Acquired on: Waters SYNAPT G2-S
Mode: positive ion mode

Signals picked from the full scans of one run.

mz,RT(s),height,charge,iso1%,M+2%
698.593,640,4.2e2,-,-,-
596.508,641,1.2e3,-,-,-
911.658,641,6.0e2,-,-,-
481.473,641,4.8e2,-,-,-
768.703,641,4.6e2,-,-,-
488.394,642,8.1e3,1,27,-
610.183,642,4.0e3,1,58,46
552.484,642,1.1e3,-,-,-
542.563,642,6.7e2,-,-,-
603.525,642,4.6e2,-,-,-
526.429,642,4.3e2,-,-,-
447.404,643,9.9e2,-,-,-
815.650,643,8.4e2,1,28,-
587.547,643,6.6e2,-,-,-
726.530,643,5.0e2,-,-,-
803.647,643,4.6e2,-,-,-
831.583,643,4.3e2,-,-,-
635.487,644,2.9e3,2,65,-
803.526,644,1.5e3,1,39,14
743.523,644,7.2e2,1,51,-
829.676,644,5.4e2,-,-,-
733.521,644,4.6e2,-,-,-
760.500,645,1.1e3,-,-,-
455.313,645,1.0e3,1,21,-
462.289,645,6.3e2,-,-,-
738.571,647,8.4e3,1,36,11
227.200,647,1.7e3,1,15,-
471.287,647,7.5e2,-,-,-
876.798,647,7.3e2,1,42,-
743.532,647,6.9e2,1,53,87
820.735,647,6.7e2,-,-,-
794.719,647,6.3e2,-,-,-
834.752,647,5.8e2,-,-,-
516.426,647,5.5e2,-,-,-
841.666,647,5.3e2,1,56,-
846.707,647,4.8e2,-,-,-
517.335,647,4.3e2,-,-,-
696.648,648,2.0e3,1,51,-
759.500,648,1.6e3,1,45,-
694.545,649,4.6e3,-,-,-
827.616,649,9.0e2,-,-,-
716.479,649,7.8e2,-,-,-
430.389,649,4.4e2,-,-,-
173.078,649,4.3e2,-,-,-
700.503,649,4.2e2,-,-,-
914.682,650,5.1e2,-,-,-
720.522,650,4.3e2,-,-,-
770.560,651,6.2e2,-,-,-
689.492,651,5.6e2,-,-,-
715.475,652,2.1e3,-,-,-
695.548,652,2.0e3,1,34,-
699.502,652,9.9e2,-,-,-
689.483,652,5.5e2,-,-,-
818.672,652,4.5e2,-,-,-
650.518,653,1.3e3,1,51,-
671.449,653,1.2e3,1,46,-
655.475,653,1.2e3,1,48,-
677.440,653,7.9e2,1,68,-
884.664,654,1.2e3,1,46,-
522.470,654,7.6e2,-,-,-
703.452,654,6.2e2,1,45,-
661.465,654,4.6e2,-,-,-
656.511,654,4.2e2,-,-,-
445.263,655,8.4e2,-,-,-
687.479,655,5.2e2,-,-,-
401.237,656,9.1e2,-,-,-
776.536,656,5.1e2,-,-,-
803.654,656,4.9e2,-,-,-
523.471,656,4.8e2,-,-,-
817.671,657,6.3e2,-,-,-
857.687,657,4.7e2,-,-,-
840.639,658,1.7e3,-,-,-
666.637,658,8.2e2,1,51,-
611.448,658,7.1e2,-,-,-
841.659,658,6.3e2,-,-,-
627.424,658,5.7e2,1,47,-
869.688,658,4.8e2,-,-,-
871.727,659,6.7e2,-,-,-
897.725,659,5.3e2,1,60,-
570.458,659,4.2e2,-,-,-
919.710,659,4.1e2,1,79,-
664.508,660,2.6e3,2,77,-
845.695,660,8.6e2,1,39,-
489.286,660,6.8e2,-,-,-
843.693,660,4.9e2,-,-,-
618.565,660,4.5e2,-,-,-
473.311,660,4.2e2,-,-,-
469.328,663,3.7e3,-,-,-
796.612,663,2.5e3,1,26,-
824.765,663,1.1e3,-,-,-
848.767,663,9.3e2,-,-,-
850.782,663,8.8e2,-,-,-
705.503,663,7.9e2,-,-,-
871.710,663,7.6e2,-,-,-
462.290,663,6.0e2,-,-,-
656.490,663,5.5e2,-,-,-
796.743,663,4.7e2,-,-,-
813.633,663,4.6e2,-,-,-
684.575,663,4.6e2,-,-,-
919.698,663,4.6e2,-,-,-
323.059,663,4.5e2,-,-,-
902.814,663,4.3e2,-,-,-
485.302,664,3.3e3,1,34,19
691.490,664,6.6e2,-,-,-
533.308,664,5.9e2,-,-,-
666.641,664,4.2e2,-,-,-
747.553,665,7.5e2,1,27,-
829.668,665,6.1e2,-,-,-
832.684,665,4.3e2,-,-,-
494.566,666,2.3e3,1,34,-
688.490,667,8.2e2,-,-,-
665.507,667,4.4e2,-,-,-
752.586,668,2.3e3,1,45,-
621.448,668,9.4e2,-,-,-
304.300,668,8.8e2,-,-,-
470.332,669,1.0e3,-,-,-
810.752,669,8.5e2,-,-,-
537.394,669,6.7e2,-,-,-
726.536,669,5.8e2,-,-,-
844.687,669,5.1e2,-,-,-
815.707,669,5.0e2,-,-,-
698.591,669,4.8e2,-,-,-
827.650,669,4.6e2,-,-,-
822.751,670,8.4e2,-,-,-
829.663,670,7.5e2,-,-,-
559.515,670,4.7e2,-,-,-
553.371,671,7.1e2,1,32,-
703.544,671,5.1e2,-,-,-
719.532,672,4.4e2,-,-,-
733.537,673,5.8e2,-,-,-
708.560,674,2.2e3,-,-,-
464.348,674,7.2e2,-,-,-
720.529,674,6.1e2,-,-,-
898.778,674,5.5e2,-,-,-
593.417,675,5.3e3,1,40,12
572.487,675,2.2e3,1,27,-
448.377,675,1.0e3,-,-,-
580.514,675,6.0e2,-,-,-
577.443,676,3.3e3,1,38,10
383.315,676,1.4e3,-,-,-
449.360,676,5.8e2,-,-,-
607.390,677,1.1e3,-,-,-
838.781,677,4.9e2,-,-,-
820.649,677,4.7e2,-,-,-
856.722,677,4.7e2,-,-,-
608.393,679,8.0e2,-,-,-
823.753,679,7.6e2,-,-,-
551.328,679,7.1e2,-,-,-
794.721,679,6.7e2,-,-,-
495.264,679,6.0e2,-,-,-
537.486,679,5.7e2,-,-,-
815.651,679,5.5e2,-,-,-
736.547,679,5.2e2,-,-,-
831.667,679,4.9e2,-,-,-
846.697,679,4.8e2,-,-,-
551.502,679,4.7e2,-,-,-
682.503,679,4.6e2,-,-,-
693.529,680,2.0e3,2,79,-
680.477,680,8.9e2,1,65,-
721.510,680,8.1e2,1,63,-
708.508,680,7.0e2,1,42,-
689.490,680,5.9e2,-,-,-
845.707,680,5.2e2,-,-,-
351.142,680,5.1e2,-,-,-
830.667,680,4.3e2,-,-,-
640.587,681,5.1e3,1,37,-
664.534,681,1.4e3,1,40,-
920.738,681,8.0e2,-,-,-
666.601,681,7.0e2,-,-,-
723.482,681,4.6e2,-,-,-
825.770,681,4.6e2,-,-,-
748.552,681,4.4e2,-,-,-
638.482,683,5.4e2,-,-,-
485.301,684,2.7e3,1,36,-
469.328,684,2.7e3,-,-,-
694.535,685,1.1e3,-,-,-
921.744,686,4.2e2,-,-,-
610.576,687,8.4e2,1,54,-
539.379,687,4.7e2,-,-,-
827.630,687,4.5e2,-,-,-
694.539,688,5.4e2,-,-,-
919.696,688,4.2e2,-,-,-
620.512,689,8.7e2,-,-,-
920.728,689,5.3e2,-,-,-
665.385,690,4.2e2,-,-,-
789.638,692,5.4e2,1,50,-
365.136,692,4.4e2,-,-,-
666.605,693,6.1e2,-,-,-
719.525,693,5.7e2,-,-,-
831.680,694,8.8e2,-,-,-
782.597,694,7.5e2,-,-,-
733.527,694,4.2e2,-,-,-
824.769,695,9.3e2,-,-,-
822.757,695,8.3e2,-,-,-
732.511,695,7.4e2,-,-,-
808.738,695,6.8e2,-,-,-
551.503,695,6.2e2,-,-,-
870.649,695,4.9e2,-,-,-
827.712,695,4.7e2,-,-,-
747.557,695,4.6e2,-,-,-
506.312,695,4.4e2,-,-,-
897.725,695,4.4e2,-,-,-
462.391,696,6.2e2,-,-,-
395.205,696,5.1e2,-,-,-
1019.771,697,7.3e3,1,68,19
327.253,697,5.7e3,-,-,-
1035.746,697,4.6e3,1,56,-
667.561,697,4.6e2,-,-,-
271.061,698,6.6e2,-,-,-
829.667,699,5.6e2,1,61,-
815.662,699,4.5e2,-,-,-
843.680,700,8.7e2,-,-,-
732.522,700,4.7e2,-,-,-
722.551,701,1.3e3,2,81,-
843.689,701,7.8e2,-,-,-
831.689,701,6.9e2,-,-,-
357.211,701,6.6e2,-,-,-
826.619,701,5.2e2,-,-,-
857.707,701,4.8e2,1,55,-
787.677,701,4.6e2,-,-,-
626.659,703,3.4e3,1,55,17
401.238,703,8.8e2,-,-,-
745.538,703,4.5e2,-,-,-
829.726,703,4.2e2,1,61,-
732.511,704,9.0e2,-,-,-
489.213,704,6.0e2,-,-,-
654.604,705,5.3e2,-,-,-
703.547,705,4.5e2,-,-,-
570.597,706,2.4e3,1,44,-
722.549,706,1.3e3,2,85,-
462.294,706,4.4e2,-,-,-
171.150,707,6.5e2,-,-,-
794.714,707,5.2e2,-,-,-
533.316,707,4.5e2,-,-,-
556.399,708,7.5e2,-,-,-
351.017,708,7.1e2,-,-,-
855.681,708,4.3e2,-,-,-
577.335,709,5.4e2,-,-,-
506.317,710,6.4e2,1,39,-
829.657,710,4.4e2,-,-,-
457.271,711,1.1e3,-,-,-
796.738,711,1.0e3,-,-,-
493.350,711,9.1e2,-,-,-
836.765,711,8.2e2,-,-,-
820.742,711,7.5e2,-,-,-
551.501,711,6.9e2,-,-,-
872.721,711,6.3e2,-,-,-
271.059,711,6.0e2,-,-,-
801.693,711,5.8e2,1,38,-
682.512,711,5.5e2,-,-,-
906.696,711,5.5e2,-,-,-
825.774,711,5.2e2,-,-,-
864.677,711,4.9e2,1,69,-
731.575,711,4.4e2,-,-,-
906.684,712,7.8e2,-,-,-
505.183,712,7.5e2,-,-,-
876.800,712,5.5e2,-,-,-
817.655,712,5.4e2,-,-,-
902.731,712,4.5e2,-,-,-
550.420,713,4.2e2,-,-,-
733.508,713,4.2e2,-,-,-
827.707,715,5.0e2,-,-,-
694.543,715,4.4e2,-,-,-
831.677,716,8.5e2,-,-,-
824.775,716,6.1e2,-,-,-
823.758,716,5.6e2,-,-,-
862.661,716,5.6e2,1,72,-
797.740,716,4.3e2,-,-,-
818.623,717,5.4e2,-,-,-
445.257,717,5.3e2,-,-,-
522.386,717,5.1e2,-,-,-
895.721,717,4.5e2,-,-,-
898.771,718,4.7e2,-,-,-
489.293,718,4.5e2,-,-,-
831.689,719,8.1e2,-,-,-
689.483,719,6.4e2,-,-,-
654.603,719,5.4e2,1,59,-
776.535,719,4.7e2,-,-,-
301.075,719,4.5e2,-,-,-
845.694,720,6.8e2,-,-,-
533.309,720,6.5e2,-,-,-
719.534,720,5.4e2,-,-,-
335.168,720,4.2e2,-,-,-
822.747,722,7.7e2,-,-,-
789.638,722,6.8e2,-,-,-
923.750,722,5.3e2,-,-,-
621.361,722,4.7e2,-,-,-
230.248,723,1.1e3,-,-,-
436.036,723,5.0e2,-,-,-
705.500,723,4.6e2,-,-,-
742.622,724,5.2e2,-,-,-
556.442,725,4.8e2,-,-,-
788.634,725,4.4e2,-,-,-
727.542,725,4.3e2,-,-,-
855.683,725,4.3e2,-,-,-
809.571,726,6.5e2,1,71,-
793.590,726,5.9e2,1,42,-
836.769,726,5.3e2,-,-,-
131.064,726,4.5e2,-,-,-
796.740,728,1.2e3,-,-,-
810.753,728,9.3e2,-,-,-
843.681,728,8.9e2,-,-,-
841.667,728,8.2e2,-,-,-
549.409,728,8.0e2,-,-,-
869.700,728,7.4e2,1,46,-
897.730,728,6.7e2,-,-,-
829.674,728,6.3e2,-,-,-
820.734,728,6.3e2,-,-,-
692.493,728,5.6e2,-,-,-
550.341,728,5.1e2,-,-,-
593.418,728,5.1e2,1,53,-
414.978,728,5.1e2,-,-,-
335.023,728,5.0e2,-,-,-
849.773,728,4.7e2,-,-,-
537.488,728,4.6e2,-,-,-
864.679,728,4.6e2,-,-,-
900.798,728,4.6e2,-,-,-
756.636,728,4.6e2,-,-,-
665.387,728,4.3e2,-,-,-
258.279,729,6.9e2,-,-,-
820.646,729,4.7e2,-,-,-
776.625,729,4.5e2,-,-,-
663.458,730,7.5e2,1,43,-
845.703,730,6.4e2,-,-,-
339.054,730,5.5e2,-,-,-
774.611,730,5.2e2,-,-,-
335.020,730,5.0e2,-,-,-
691.491,731,1.3e3,-,-,-
395.205,731,4.5e2,-,-,-
751.572,732,1.1e3,2,75,-
255.065,732,6.8e2,-,-,-
506.320,732,4.5e2,-,-,-
921.732,733,5.2e2,-,-,-
551.371,733,4.9e2,-,-,-
705.514,733,4.7e2,-,-,-
733.516,734,6.2e2,-,-,-
859.708,734,5.7e2,-,-,-
810.744,734,5.6e2,-,-,-
815.652,734,5.2e2,-,-,-
670.559,734,5.0e2,-,-,-
787.597,734,4.6e2,-,-,-
876.713,734,4.5e2,-,-,-
832.690,734,4.5e2,-,-,-
846.701,735,5.3e2,-,-,-
439.194,735,4.9e2,-,-,-
694.552,735,4.9e2,-,-,-
876.804,736,5.0e2,-,-,-
638.483,736,4.2e2,-,-,-
645.462,737,7.2e2,-,-,-
675.515,737,5.2e2,-,-,-
365.136,737,4.9e2,-,-,-
891.665,737,4.8e2,-,-,-
402.357,738,4.8e2,-,-,-
732.522,738,4.7e2,-,-,-
731.580,738,4.4e2,-,-,-
670.567,738,4.2e2,-,-,-
539.381,739,8.0e2,1,26,-
839.288,739,4.4e2,-,-,-
523.413,740,6.6e2,-,-,-
705.503,741,6.1e2,-,-,-
577.335,741,4.3e2,-,-,-
824.777,742,5.9e2,-,-,-
700.520,742,4.6e2,-,-,-
822.752,744,9.9e2,-,-,-
817.666,744,9.6e2,-,-,-
516.426,744,9.2e2,-,-,-
810.757,744,8.9e2,1,64,-
782.722,744,8.4e2,-,-,-
327.252,744,8.1e2,-,-,-
871.717,744,7.7e2,1,39,-
523.471,744,6.1e2,-,-,-
761.568,744,5.4e2,-,-,-
845.682,744,5.1e2,-,-,-
689.477,744,5.0e2,-,-,-
801.635,744,4.9e2,-,-,-
283.263,744,4.9e2,-,-,-
821.741,744,4.7e2,-,-,-
801.697,744,4.6e2,-,-,-
335.125,744,4.3e2,-,-,-
536.165,745,2.8e3,-,-,-
537.164,745,1.6e3,-,-,-
538.164,745,9.5e2,-,-,-
829.666,745,6.8e2,-,-,-
538.361,745,6.7e2,-,-,-
857.700,745,6.5e2,-,-,-
747.555,745,5.2e2,-,-,-
829.720,745,4.9e2,-,-,-
281.051,745,4.6e2,-,-,-
667.455,745,4.4e2,-,-,-
816.656,745,4.2e2,-,-,-
732.509,746,8.3e2,-,-,-
832.683,746,6.0e2,-,-,-
827.651,746,4.9e2,-,-,-
820.738,747,5.6e2,-,-,-
787.582,747,4.5e2,-,-,-
761.577,747,4.2e2,-,-,-
430.388,748,4.6e2,-,-,-
826.628,749,5.8e2,-,-,-
489.282,749,4.4e2,-,-,-
872.763,750,4.6e2,-,-,-
